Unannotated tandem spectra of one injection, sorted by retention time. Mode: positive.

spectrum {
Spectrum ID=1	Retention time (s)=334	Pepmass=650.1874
650.180;100
518.140;42
591.162;38
592.176;26
531.151;21
519.144;17
619.174;15
532.150;14
337.105;13
590.152;12
517.172;9
533.157;9
546.137;9
555.236;9
}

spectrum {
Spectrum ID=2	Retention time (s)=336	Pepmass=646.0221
644.008;100
591.179;5
141.120;5
639.403;5
646.017;4
175.031;4
}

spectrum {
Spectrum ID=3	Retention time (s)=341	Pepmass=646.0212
644.009;100
622.020;5
518.133;5
545.153;4
}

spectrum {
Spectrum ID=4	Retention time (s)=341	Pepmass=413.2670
391.076;100
400.081;43
249.073;18
392.071;17
248.071;15
413.265;14
401.077;14
165.979;12
166.985;12
234.043;11
257.074;10
256.077;9
394.285;8
391.697;7
}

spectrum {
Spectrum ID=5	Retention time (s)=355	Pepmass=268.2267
268.223;100
246.012;17
225.044;14
156.982;14
154.972;13
140.896;12
189.034;12
219.941;11
109.102;11
99.988;11
149.130;10
202.048;10
158.974;10
184.030;9
}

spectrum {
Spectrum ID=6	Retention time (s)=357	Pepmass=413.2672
391.076;100
166.987;56
400.084;45
401.084;35
392.082;30
248.068;28
165.980;24
240.056;20
390.941;18
249.077;18
247.060;17
233.055;16
279.095;16
269.020;15
}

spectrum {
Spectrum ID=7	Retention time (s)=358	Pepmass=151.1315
135.104;100
134.097;52
136.107;23
120.080;16
151.131;15
103.056;6
96.969;6
127.011;6
122.096;5
60.084;5
109.092;5
115.054;5
121.089;4
}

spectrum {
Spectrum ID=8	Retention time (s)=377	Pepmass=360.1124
360.108;100
247.984;33
220.974;21
304.044;17
221.973;13
248.985;11
333.261;10
214.016;9
271.021;8
243.937;8
184.970;8
188.994;8
242.857;8
130.962;8
}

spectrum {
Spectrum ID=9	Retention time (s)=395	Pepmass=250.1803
250.178;100
212.955;12
112.026;11
180.981;11
229.945;11
162.088;10
127.036;9
154.923;9
239.057;9
128.986;9
193.998;9
171.925;8
235.098;8
186.962;8
}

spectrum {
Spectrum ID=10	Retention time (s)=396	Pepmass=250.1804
250.177;100
226.922;13
202.971;13
156.136;12
147.000;10
209.968;10
154.124;8
236.176;8
115.032;8
233.152;7
135.063;7
225.014;7
247.960;7
144.062;7
}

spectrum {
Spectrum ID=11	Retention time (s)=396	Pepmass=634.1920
634.185;100
575.171;33
576.175;15
632.171;11
577.180;11
472.674;7
573.161;7
426.323;6
574.159;6
542.021;6
500.985;6
559.163;6
325.122;5
494.591;5
}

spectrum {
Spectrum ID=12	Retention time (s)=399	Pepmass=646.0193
644.010;100
646.019;14
220.907;6
554.945;6
632.164;6
495.304;5
349.234;5
548.914;5
617.655;5
634.166;5
577.935;5
567.676;4
609.884;4
419.199;4
}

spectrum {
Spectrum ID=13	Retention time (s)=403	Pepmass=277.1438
277.140;100
201.046;19
240.092;15
192.961;14
196.145;13
232.970;13
245.101;13
194.915;12
179.962;12
275.204;12
122.103;12
154.913;12
217.976;12
130.976;11
}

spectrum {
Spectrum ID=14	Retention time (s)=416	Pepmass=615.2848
559.147;100
500.124;86
560.142;83
583.248;64
557.151;54
264.071;52
196.993;44
550.356;43
333.007;41
559.041;41
342.910;39
497.028;39
271.123;38
386.413;38
}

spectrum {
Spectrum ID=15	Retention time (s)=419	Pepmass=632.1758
632.175;100
573.154;28
574.167;15
618.154;15
575.173;15
427.030;14
429.204;14
603.165;14
367.005;14
384.947;14
472.145;13
116.051;12
531.140;12
465.180;12
}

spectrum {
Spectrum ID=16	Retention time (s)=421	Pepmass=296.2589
296.256;100
140.917;6
265.251;6
226.940;6
153.019;5
224.987;5
251.975;5
129.090;5
258.244;5
125.098;5
180.002;5
266.242;5
221.229;4
117.915;4
}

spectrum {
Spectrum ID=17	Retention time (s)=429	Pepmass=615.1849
615.178;100
556.167;38
177.011;17
175.028;16
495.681;16
318.916;15
398.982;14
475.977;14
466.477;14
409.175;13
518.608;13
533.088;13
559.151;13
239.239;13
}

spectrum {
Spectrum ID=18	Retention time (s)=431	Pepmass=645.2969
581.238;100
297.127;43
494.231;38
613.261;38
253.095;34
583.251;23
582.244;22
478.193;22
295.107;18
464.218;17
614.263;17
344.174;17
493.225;16
256.966;16
}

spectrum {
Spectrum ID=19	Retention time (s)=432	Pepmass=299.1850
299.184;100
251.117;15
139.964;13
224.894;13
257.245;13
157.912;13
159.120;10
258.244;10
163.152;10
197.049;10
164.990;9
215.927;9
279.234;9
107.087;9
}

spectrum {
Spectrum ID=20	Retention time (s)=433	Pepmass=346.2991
346.295;100
256.264;26
117.056;15
232.958;12
274.281;11
249.115;11
261.159;10
127.049;9
280.146;9
302.964;9
308.039;9
215.966;9
113.974;9
153.958;9
}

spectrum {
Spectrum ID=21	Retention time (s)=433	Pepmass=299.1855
299.183;100
257.242;25
280.239;15
117.091;15
200.039;15
99.986;14
177.162;14
297.278;13
251.941;13
297.127;13
186.158;12
284.258;12
192.191;12
239.233;12
}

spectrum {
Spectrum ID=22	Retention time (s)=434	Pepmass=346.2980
346.295;100
256.261;17
269.960;16
344.307;15
323.102;14
117.057;13
120.088;13
247.973;13
222.023;13
316.079;13
307.277;12
102.093;12
225.085;12
234.933;12
}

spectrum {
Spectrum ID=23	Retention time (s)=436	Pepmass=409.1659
409.162;100
309.168;7
365.976;6
361.683;6
221.958;6
335.860;6
207.060;6
342.884;5
385.041;5
400.079;5
278.078;5
341.217;5
243.947;5
271.060;5
}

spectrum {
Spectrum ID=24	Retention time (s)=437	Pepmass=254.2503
254.248;100
176.934;12
219.000;12
181.171;11
246.984;10
100.076;9
230.960;9
116.057;9
237.123;9
119.083;8
230.030;8
222.065;8
149.013;8
150.911;8
}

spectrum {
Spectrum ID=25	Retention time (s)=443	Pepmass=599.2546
287.138;100
269.131;35
227.115;33
271.107;30
228.125;26
288.143;26
253.093;17
525.675;14
267.125;14
244.106;14
211.095;13
134.059;13
524.175;12
186.093;12
}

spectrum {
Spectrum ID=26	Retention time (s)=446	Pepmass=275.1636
275.160;100
250.931;13
233.119;11
237.963;10
219.973;10
224.933;9
253.095;8
259.169;8
192.903;7
192.078;7
186.878;7
194.940;6
228.063;6
188.976;6
}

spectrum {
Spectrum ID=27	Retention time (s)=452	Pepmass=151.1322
135.104;100
134.097;37
151.131;21
136.108;12
120.080;10
}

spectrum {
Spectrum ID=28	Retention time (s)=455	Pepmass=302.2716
302.269;100
242.247;15
180.016;11
170.924;11
282.188;9
211.152;9
158.929;9
225.166;9
263.997;8
134.084;8
217.005;8
111.115;8
262.083;8
88.092;7
}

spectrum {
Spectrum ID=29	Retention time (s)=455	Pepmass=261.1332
184.122;100
116.955;93
181.919;84
186.006;79
211.037;79
182.989;75
178.960;70
176.020;69
103.056;67
109.988;67
146.999;67
219.112;67
111.082;66
155.034;59
}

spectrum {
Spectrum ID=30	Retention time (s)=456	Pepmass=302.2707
302.269;100
300.299;27
239.057;16
243.254;16
134.086;16
116.051;14
166.979;14
244.115;14
238.940;13
219.864;13
257.014;13
260.976;13
171.119;12
206.028;12
}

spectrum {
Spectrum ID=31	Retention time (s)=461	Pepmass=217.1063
217.105;100
153.026;12
156.057;11
173.091;11
178.016;11
146.996;10
112.992;10
165.102;10
131.067;10
174.981;9
186.131;9
215.247;8
160.983;8
199.060;8
}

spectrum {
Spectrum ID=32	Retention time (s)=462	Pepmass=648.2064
648.200;100
617.180;43
618.175;39
645.016;23
581.239;22
343.124;21
590.188;19
633.183;18
582.235;18
646.207;18
589.185;17
634.180;14
613.265;14
462.197;11
}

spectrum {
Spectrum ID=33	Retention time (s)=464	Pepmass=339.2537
339.250;100
323.152;7
337.268;6
301.289;5
244.074;5
226.949;5
226.048;4
250.956;4
123.114;4
337.178;4
265.013;4
314.107;4
139.894;4
214.999;4
}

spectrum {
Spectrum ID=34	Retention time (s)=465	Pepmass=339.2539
339.250;100
298.089;8
253.057;7
172.960;6
155.091;6
220.957;6
337.170;5
250.055;5
287.073;5
316.691;5
274.149;5
201.850;5
240.734;4
273.135;4
}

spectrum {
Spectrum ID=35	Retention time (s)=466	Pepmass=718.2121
614.160;100
572.147;69
573.151;26
615.166;25
672.127;13
660.147;11
617.181;9
689.195;8
557.165;8
654.127;8
688.105;7
688.191;7
586.161;7
616.172;7
}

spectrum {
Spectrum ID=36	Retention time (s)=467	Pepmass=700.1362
672.133;100
690.143;42
700.127;40
673.131;30
642.117;18
654.120;18
691.140;16
616.170;14
663.118;13
663.627;12
644.014;12
670.132;11
662.227;11
660.136;11
}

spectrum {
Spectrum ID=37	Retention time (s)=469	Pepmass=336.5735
247.125;100
139.132;91
185.106;88
151.112;87
273.227;85
271.060;84
325.083;73
301.151;70
262.157;69
322.158;67
267.065;66
236.054;64
146.076;61
292.971;58
}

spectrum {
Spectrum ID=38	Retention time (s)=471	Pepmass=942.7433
616.172;100
617.179;38
618.173;9
740.893;8
614.173;7
722.552;7
440.927;6
634.226;6
265.143;5
939.445;5
619.185;5
616.400;5
693.136;5
657.146;5
}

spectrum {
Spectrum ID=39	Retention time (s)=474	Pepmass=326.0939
172.115;100
326.090;64
204.087;22
117.052;12
240.046;9
238.076;9
116.054;7
174.109;7
173.120;6
236.065;6
286.288;5
287.924;5
232.937;5
247.065;5
}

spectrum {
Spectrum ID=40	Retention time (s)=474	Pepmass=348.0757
348.072;100
172.115;38
228.086;34
116.051;18
142.978;11
196.109;9
318.084;8
173.117;8
230.085;7
346.071;7
301.144;7
139.139;7
157.135;7
326.995;7
}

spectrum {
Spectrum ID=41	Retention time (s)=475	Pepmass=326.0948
172.115;100
326.091;42
204.087;29
116.053;23
173.115;13
238.075;10
267.068;6
174.107;6
}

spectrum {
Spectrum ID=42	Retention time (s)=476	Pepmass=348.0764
348.071;100
172.115;64
228.086;31
196.110;11
204.087;11
116.052;10
142.976;9
173.120;5
248.061;4
344.936;4
110.987;4
174.950;4
229.083;4
156.963;4
}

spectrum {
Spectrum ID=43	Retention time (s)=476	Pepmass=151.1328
135.104;100
151.130;28
134.096;23
120.080;17
136.108;10
122.061;6
}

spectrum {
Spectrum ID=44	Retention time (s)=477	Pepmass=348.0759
348.072;100
172.114;68
228.081;18
204.084;13
116.053;13
291.066;12
150.015;12
238.113;11
265.879;11
121.060;10
341.085;10
144.988;10
266.080;10
311.794;9
}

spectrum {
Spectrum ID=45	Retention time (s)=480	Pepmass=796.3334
616.174;100
617.179;37
618.180;21
557.158;11
615.177;10
614.180;9
380.249;8
386.867;6
691.146;6
619.170;6
549.833;6
651.904;6
666.641;6
705.979;6
}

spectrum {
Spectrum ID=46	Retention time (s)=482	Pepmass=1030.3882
616.175;100
617.177;53
614.182;12
615.182;12
618.173;10
557.153;9
714.566;6
722.355;6
788.514;6
616.346;5
657.153;5
437.190;5
1015.972;5
616.602;5
}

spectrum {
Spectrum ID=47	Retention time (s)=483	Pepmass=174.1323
174.130;100
132.002;22
131.961;7
118.068;7
149.933;6
150.013;5
133.006;5
97.990;5
159.087;5
113.938;4
155.900;3
155.029;3
}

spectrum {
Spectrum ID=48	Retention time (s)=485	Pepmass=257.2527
229.985;100
131.005;82
186.991;78
173.015;70
208.012;64
215.203;62
174.905;56
216.964;52
218.941;51
196.971;49
233.110;46
242.885;46
240.264;42
176.887;37
}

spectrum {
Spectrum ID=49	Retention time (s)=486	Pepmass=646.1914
644.010;100
416.189;15
324.287;10
587.795;7
307.072;7
613.279;7
337.156;6
280.079;6
587.177;6
632.169;6
566.477;6
417.189;6
526.144;6
286.844;6
}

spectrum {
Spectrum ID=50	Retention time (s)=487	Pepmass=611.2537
555.166;100
557.163;71
556.168;37
611.253;19
541.157;15
450.367;14
302.295;11
393.033;10
555.884;10
433.155;9
575.580;9
477.197;9
496.152;9
528.139;9
}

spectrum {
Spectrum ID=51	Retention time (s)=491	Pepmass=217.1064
217.103;100
215.258;21
195.018;15
131.044;14
203.008;14
214.045;14
162.905;13
112.992;11
128.895;11
198.023;11
133.965;11
171.046;9
214.251;8
135.962;8
}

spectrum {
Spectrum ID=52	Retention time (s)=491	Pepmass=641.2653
401.138;100
641.271;93
309.122;86
557.151;62
281.091;57
483.540;56
258.272;54
628.135;53
182.043;49
314.129;49
323.094;49
165.008;48
493.079;48
617.170;48
}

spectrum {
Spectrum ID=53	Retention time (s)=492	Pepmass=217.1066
217.103;100
206.108;13
195.115;11
125.023;11
135.015;11
119.085;10
178.128;10
198.188;9
208.044;8
211.992;8
201.022;8
215.255;7
}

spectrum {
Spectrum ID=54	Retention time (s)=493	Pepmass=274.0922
139.136;100
274.089;70
272.260;25
140.142;20
96.079;19
210.962;15
230.003;15
125.937;14
157.995;14
205.993;14
172.112;13
110.092;12
133.066;12
120.993;11
}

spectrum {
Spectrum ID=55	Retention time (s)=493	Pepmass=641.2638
641.258;100
309.118;80
602.003;69
313.114;63
325.130;63
277.090;62
210.075;61
170.056;59
466.555;58
509.116;57
178.048;56
427.067;56
526.209;54
622.024;54
}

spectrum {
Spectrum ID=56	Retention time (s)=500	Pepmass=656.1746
616.177;100
617.177;54
557.161;28
558.166;15
618.179;8
614.175;6
615.180;5
}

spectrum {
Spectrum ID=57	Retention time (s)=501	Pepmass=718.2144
632.168;100
658.185;85
718.209;42
633.174;33
573.151;26
631.161;26
659.189;23
603.163;22
630.180;20
674.176;15
614.165;14
337.103;12
674.277;12
542.651;12
}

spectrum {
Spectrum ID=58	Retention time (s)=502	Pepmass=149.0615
135.104;100
134.097;44
149.059;18
105.034;16
136.107;15
120.081;11
122.097;6
132.078;5
}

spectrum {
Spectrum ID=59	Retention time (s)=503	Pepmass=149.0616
135.105;100
134.096;28
149.060;20
105.033;15
136.108;13
120.081;10
107.074;5
}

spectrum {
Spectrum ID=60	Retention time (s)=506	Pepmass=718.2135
658.187;100
632.170;75
633.170;55
718.211;48
659.188;47
631.165;30
599.173;26
660.186;22
573.152;20
656.174;18
575.163;16
674.188;16
634.174;15
603.173;15
}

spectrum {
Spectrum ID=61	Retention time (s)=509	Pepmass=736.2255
658.185;100
718.206;75
659.186;72
719.204;29
632.172;27
643.999;21
660.184;20
631.157;19
633.179;16
656.200;14
736.215;12
615.166;11
643.156;11
618.149;10
}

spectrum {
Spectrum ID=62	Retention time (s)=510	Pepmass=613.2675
557.163;100
558.166;33
555.160;15
543.146;9
498.148;9
556.172;5
611.245;5
499.148;4
581.229;4
506.194;4
521.227;4
}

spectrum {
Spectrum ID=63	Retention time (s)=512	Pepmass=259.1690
259.168;100
120.079;21
217.087;21
242.999;20
198.040;20
154.963;19
229.113;18
130.994;18
173.064;17
107.972;17
216.086;17
256.255;17
194.868;16
196.957;16
}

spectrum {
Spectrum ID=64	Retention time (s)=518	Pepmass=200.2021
200.201;100
128.951;15
168.087;15
165.089;12
156.082;12
101.960;10
177.051;9
126.998;9
111.078;9
145.992;9
157.138;8
178.960;8
135.080;8
183.908;8
}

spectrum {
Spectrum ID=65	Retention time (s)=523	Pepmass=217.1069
217.105;100
128.986;19
95.954;13
145.106;11
154.995;11
124.994;10
215.104;9
182.989;9
163.025;8
135.923;7
193.006;7
161.132;6
122.024;5
183.078;4
}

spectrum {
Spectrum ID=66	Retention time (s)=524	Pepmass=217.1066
217.106;100
107.085;10
165.008;10
132.087;10
111.115;9
149.042;9
174.988;9
93.895;8
196.940;8
104.008;8
195.121;8
187.137;8
146.996;8
164.949;7
}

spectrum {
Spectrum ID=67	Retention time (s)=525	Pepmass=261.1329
261.131;100
253.089;10
222.178;9
192.983;9
232.961;9
259.171;9
259.284;9
149.083;8
259.134;8
212.943;8
159.924;7
134.936;7
221.028;7
240.203;7
}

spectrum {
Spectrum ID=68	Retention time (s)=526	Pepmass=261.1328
261.129;100
203.147;25
259.239;19
164.951;15
203.959;14
204.995;14
149.940;13
170.940;13
147.117;11
229.979;11
155.071;11
126.942;10
219.106;10
214.920;10
}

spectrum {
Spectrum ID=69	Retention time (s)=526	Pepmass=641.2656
386.185;100
344.173;74
641.261;63
382.013;31
282.128;30
240.129;29
626.301;29
324.244;28
209.133;27
418.173;27
370.146;26
541.044;26
389.219;26
333.239;25
}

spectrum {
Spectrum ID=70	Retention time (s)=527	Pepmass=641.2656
641.260;100
430.179;92
403.179;38
358.159;38
344.177;37
386.195;36
431.179;34
369.158;34
490.100;28
132.988;25
415.165;25
634.110;25
422.915;24
471.166;24
}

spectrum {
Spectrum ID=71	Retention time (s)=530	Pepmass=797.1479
617.149;100
797.141;96
618.149;25
615.139;23
621.144;22
592.171;19
615.187;18
631.139;15
530.131;15
518.140;15
562.131;15
589.145;15
795.131;14
616.174;14
}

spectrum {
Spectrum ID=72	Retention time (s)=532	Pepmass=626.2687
623.029;100
624.033;71
456.988;27
346.022;21
622.025;19
477.999;19
371.958;18
229.927;17
125.001;17
227.931;17
420.117;17
274.110;16
344.025;16
351.963;16
}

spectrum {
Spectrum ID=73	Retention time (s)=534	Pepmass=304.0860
304.082;100
172.116;34
221.899;14
197.010;13
113.058;13
198.014;13
289.185;12
257.231;11
176.927;11
302.202;11
245.947;10
165.975;10
212.238;10
140.143;10
}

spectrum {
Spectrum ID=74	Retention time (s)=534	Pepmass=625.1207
622.027;100
623.031;39
344.023;33
172.114;19
540.001;17
346.019;15
393.966;11
475.990;10
625.119;10
345.022;7
477.990;6
331.951;6
558.013;6
413.976;6
}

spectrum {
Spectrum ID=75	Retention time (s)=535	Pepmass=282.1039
172.113;100
204.088;39
282.103;35
116.054;28
173.117;20
243.090;14
279.044;13
238.980;12
166.987;11
176.038;11
197.021;11
133.061;11
177.931;11
201.042;10
}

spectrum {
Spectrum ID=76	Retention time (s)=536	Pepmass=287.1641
287.162;100
213.124;10
285.280;10
162.134;9
245.950;9
198.909;9
267.045;9
132.000;8
206.028;8
216.004;8
268.305;8
229.156;7
254.208;7
274.961;7
}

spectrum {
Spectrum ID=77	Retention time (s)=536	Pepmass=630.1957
630.187;100
571.175;45
557.169;36
172.117;32
558.162;26
572.182;23
346.028;22
269.330;17
361.819;17
232.985;17
433.988;16
608.159;16
365.147;15
445.376;15
}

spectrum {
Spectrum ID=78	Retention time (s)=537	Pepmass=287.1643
287.162;100
133.066;10
185.098;10
130.075;8
174.997;8
169.191;8
258.151;8
147.970;7
231.136;7
256.004;7
277.156;7
139.111;7
183.132;7
285.198;7
}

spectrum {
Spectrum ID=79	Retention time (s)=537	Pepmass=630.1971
630.190;100
571.180;31
557.161;26
572.167;19
556.162;13
628.201;13
499.157;12
573.182;12
558.165;11
559.183;8
628.031;8
336.050;8
438.244;8
287.995;8
}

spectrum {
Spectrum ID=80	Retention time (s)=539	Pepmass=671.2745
630.192;100
631.191;47
557.161;22
653.252;18
558.175;14
628.196;14
480.218;13
629.202;10
397.017;10
337.080;9
577.381;9
190.006;9
301.967;9
573.155;8
}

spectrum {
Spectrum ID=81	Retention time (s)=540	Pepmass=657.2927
616.173;100
617.177;48
557.162;26
618.172;14
614.190;11
328.137;9
564.963;9
614.154;9
465.369;9
623.078;9
558.168;9
121.102;8
283.153;8
286.133;8
}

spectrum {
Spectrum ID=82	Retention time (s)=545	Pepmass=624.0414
622.029;100
540.008;12
477.987;7
558.018;5
475.993;4
}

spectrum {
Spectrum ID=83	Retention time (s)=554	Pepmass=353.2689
353.267;100
323.707;15
171.013;15
283.008;14
200.146;14
351.301;14
289.940;12
101.042;12
306.159;12
116.059;12
100.078;12
183.962;12
338.345;12
260.939;12
}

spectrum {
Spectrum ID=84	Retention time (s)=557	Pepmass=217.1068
217.105;100
190.973;12
131.087;9
119.015;9
193.007;9
209.078;8
158.959;8
146.107;8
215.124;8
130.976;7
174.990;7
126.011;5
177.133;4
}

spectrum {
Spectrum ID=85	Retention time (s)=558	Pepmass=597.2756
597.269;100
284.111;24
297.122;20
299.136;19
523.237;14
267.149;14
337.108;13
227.122;12
252.127;11
509.213;11
524.253;10
251.118;10
465.222;10
238.111;10
}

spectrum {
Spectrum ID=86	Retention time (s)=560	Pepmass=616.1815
616.176;100
557.161;47
558.165;37
498.152;12
614.172;10
556.166;8
331.929;8
557.800;6
254.036;6
288.931;6
406.807;6
555.169;6
558.231;6
559.163;5
}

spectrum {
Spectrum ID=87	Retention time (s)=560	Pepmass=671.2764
630.189;100
434.210;47
404.161;35
653.254;35
631.198;35
654.265;23
671.274;22
571.185;21
628.190;20
405.167;17
572.174;17
343.127;15
435.202;15
417.202;12
}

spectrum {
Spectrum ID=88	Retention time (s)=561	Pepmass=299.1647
299.161;100
219.127;16
290.147;13
183.989;12
260.131;12
255.208;11
170.929;11
297.179;11
258.932;11
129.054;11
223.204;11
258.279;11
214.914;11
251.082;11
}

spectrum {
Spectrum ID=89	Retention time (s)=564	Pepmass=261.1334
261.132;100
172.116;34
153.095;12
128.985;12
174.109;11
203.147;11
158.934;10
173.119;10
131.005;9
116.057;9
194.932;9
204.090;9
93.071;8
204.153;8
}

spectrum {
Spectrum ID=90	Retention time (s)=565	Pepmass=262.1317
172.115;100
262.130;44
173.117;23
116.051;19
151.117;5
199.035;5
220.940;4
204.149;4
}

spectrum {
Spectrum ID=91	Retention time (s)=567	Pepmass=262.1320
172.116;100
262.129;38
173.120;16
116.051;12
164.972;7
171.917;7
224.098;6
194.929;6
175.113;6
171.794;6
174.110;6
159.117;5
242.929;5
219.861;5
}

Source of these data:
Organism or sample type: Lactobacillus fermentum
Instrument: maXis
Material: biofilm extract
Data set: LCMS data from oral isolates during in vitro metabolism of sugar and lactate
